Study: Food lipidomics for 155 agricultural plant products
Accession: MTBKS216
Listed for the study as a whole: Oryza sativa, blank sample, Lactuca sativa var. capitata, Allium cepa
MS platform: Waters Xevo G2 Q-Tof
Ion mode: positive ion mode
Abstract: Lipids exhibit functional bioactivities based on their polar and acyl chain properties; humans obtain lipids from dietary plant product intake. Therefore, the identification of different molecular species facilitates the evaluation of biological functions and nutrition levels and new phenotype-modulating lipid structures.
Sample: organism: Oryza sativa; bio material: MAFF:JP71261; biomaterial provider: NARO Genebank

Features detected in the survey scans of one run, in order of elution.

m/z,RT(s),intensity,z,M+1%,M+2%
227.1279,573,8.6e2,-,-,-
444.4085,573,8.2e2,-,-,-
399.3504,573,7.5e2,-,-,-
111.0921,573,6.7e2,-,-,-
895.8283,575,1.2e3,-,-,-
922.8463,575,1.4e3,-,-,-
949.8577,577,1.8e3,-,-,-
879.6082,577,1.6e3,-,-,-
956.8386,577,1.0e3,-,-,-
894.8066,579,1.5e3,-,-,-
169.0889,579,7.0e2,-,-,-
906.2216,581,1.0e3,-,-,-
976.9038,581,8.0e2,-,-,-
943.8488,583,1.5e3,-,-,-
988.8774,583,8.5e2,1,67,-
387.1100,583,6.8e2,-,-,-
975.8499,585,9.9e2,-,-,-
1001.8995,587,1.1e3,-,-,-
211.1294,589,6.8e2,-,-,-
866.8345,589,6.5e2,-,-,-
1046.9470,591,1.6e3,-,-,-
875.7887,591,9.2e2,-,-,-
444.4063,591,8.1e2,-,-,-
986.8833,591,7.6e2,-,-,-
1060.9520,591,7.5e2,-,-,-
197.1165,591,6.1e2,-,-,-
1047.9318,592,1.2e3,-,-,-
944.8956,593,6.5e2,-,-,-
409.3760,595,1.7e3,-,-,-
420.3192,595,1.5e3,-,-,-
211.1340,595,7.8e2,-,-,-
188.9583,596,9.9e2,-,-,-
327.0771,596,5.9e2,-,-,-
190.9578,597,1.2e3,-,-,-
444.4013,597,7.7e2,1,26,-
850.7784,597,6.5e2,-,-,-
902.8003,597,1.6e3,-,-,-
399.3514,597,7.9e2,-,-,-
207.1585,598,7.0e2,-,-,-
979.7620,598,6.8e2,-,-,-
850.8032,598,6.5e2,-,-,-
101.0603,598,6.3e2,-,-,-
255.1558,598,6.0e2,-,-,-
129.1033,599,1.4e3,-,-,-
399.3428,599,9.0e2,-,-,-
227.1289,599,8.9e2,-,-,-
1027.8868,599,8.5e2,-,-,-
749.6895,599,6.3e2,-,-,-
318.1883,600,8.6e2,-,-,-
169.0891,600,8.2e2,-,-,-
251.1849,600,1.5e3,-,-,-
957.7042,600,6.9e2,-,-,-
956.7217,601,6.2e2,-,-,-
149.0259,601,1.3e3,-,-,-
875.7874,601,6.7e2,-,-,-
449.3318,602,9.5e2,-,-,-
848.7704,602,7.7e2,-,-,-
409.3770,602,1.1e3,-,-,-
694.6408,602,1.1e3,1,67,-
237.1692,602,9.5e2,-,-,-
900.7923,602,8.7e2,-,-,-
905.8352,602,6.0e2,-,-,-
164.9581,602,6.0e2,-,-,-
129.1049,603,1.2e3,-,-,-
903.8263,603,7.2e2,-,-,-
901.7651,604,1.0e3,-,-,-
279.1684,604,8.9e2,-,-,-
413.2656,604,6.5e2,-,-,-
886.7954,605,1.2e3,-,-,-
371.3123,605,8.1e2,-,-,-
420.3102,606,1.2e3,-,-,-
111.0929,606,7.8e2,-,-,-
950.8784,607,1.5e3,1,36,-
195.1259,607,7.1e2,-,-,-
428.3785,607,6.6e2,-,-,-
193.1450,608,1.0e3,-,-,-
722.6783,608,9.4e2,-,-,-
1036.9114,608,6.0e2,-,-,-
949.8934,610,1.7e3,-,-,-
723.6757,610,8.9e2,-,-,-
990.9038,610,6.0e2,-,-,-
167.1051,611,5.9e2,-,-,-
398.3862,613,1.7e3,-,-,-
1049.9218,613,1.6e3,-,-,-
934.0060,613,9.6e2,-,-,-
989.8865,613,7.4e2,-,-,-
1003.8923,614,1.2e3,-,-,-
988.8984,614,9.2e2,-,-,-
698.6692,614,7.6e2,-,-,-
193.1405,616,1.5e3,-,-,-
190.9593,616,1.3e3,-,-,-
874.7705,616,8.2e2,-,-,-
902.8285,616,8.0e2,-,-,-
1006.8816,617,8.9e2,-,-,-
169.0872,618,8.8e2,-,-,-
371.3176,618,7.4e2,-,-,-
205.0822,618,6.1e2,-,-,-
167.0352,618,6.1e2,-,-,-
103.1113,619,1.7e3,-,-,-
279.1583,619,1.6e3,-,-,-
